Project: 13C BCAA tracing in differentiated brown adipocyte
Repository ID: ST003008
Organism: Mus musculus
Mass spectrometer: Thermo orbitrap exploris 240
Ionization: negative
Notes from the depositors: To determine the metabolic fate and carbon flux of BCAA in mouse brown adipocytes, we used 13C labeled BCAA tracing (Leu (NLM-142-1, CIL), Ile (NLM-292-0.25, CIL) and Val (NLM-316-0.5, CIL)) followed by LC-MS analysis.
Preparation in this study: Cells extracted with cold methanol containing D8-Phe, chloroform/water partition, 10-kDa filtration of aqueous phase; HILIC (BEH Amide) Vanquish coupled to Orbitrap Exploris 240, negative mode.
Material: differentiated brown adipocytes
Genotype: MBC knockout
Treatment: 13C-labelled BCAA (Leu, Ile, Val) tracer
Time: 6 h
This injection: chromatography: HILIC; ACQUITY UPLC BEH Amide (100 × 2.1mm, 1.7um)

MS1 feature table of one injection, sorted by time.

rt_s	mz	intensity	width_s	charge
426	203.0858	1.8e5	3	-
426	293.1760	1.8e5	5	-
426	131.0461	1.7e5	5	-
426	343.0617	1.7e5	4	-
426	423.1119	1.7e5	3	-
426	387.0257	1.7e5	6	-
426	166.9837	1.5e5	4	-
426	158.0095	1.4e5	4	-
426	163.0249	1.3e5	5	-
426	71.0138	1.2e5	4	-
426	199.0014	1.2e5	5	-
426	483.1329	1.1e5	4	-
426	135.0759	9.9e4	5	-
426	184.0285	9.7e4	5	-
426	333.1306	9.3e4	4	-
426	143.0350	9.0e4	5	-
426	130.0510	8.8e4	4	-
426	205.0525	8.6e4	3	-
426	324.0939	8.3e4	3	-
426	227.0051	8.1e4	8	-
426	305.9588	7.2e4	5	-
426	237.0619	7.0e4	4	-
426	303.9974	6.8e4	7	-
426	116.0717	6.3e4	17	-
427	116.9286	2.8e5	15	-
427	181.9860	2.7e5	7	1
427	269.0880	1.9e5	4	-
427	260.9803	1.5e5	6	-
427	157.1233	1.3e5	68	-
427	175.0250	7.9e4	6	-
427	96.9696	7.8e4	7	-
427	78.9585	7.4e4	5	-
427	240.0363	7.0e4	4	-
427	153.0666	6.3e4	6	-
427	383.0833	8.7e5	3	-
427	231.0623	5.4e5	4	-
427	250.0310	4.4e5	5	1
427	278.9815	4.3e5	4	-
427	488.1620	3.8e5	3	-
427	326.1096	3.3e5	3	-
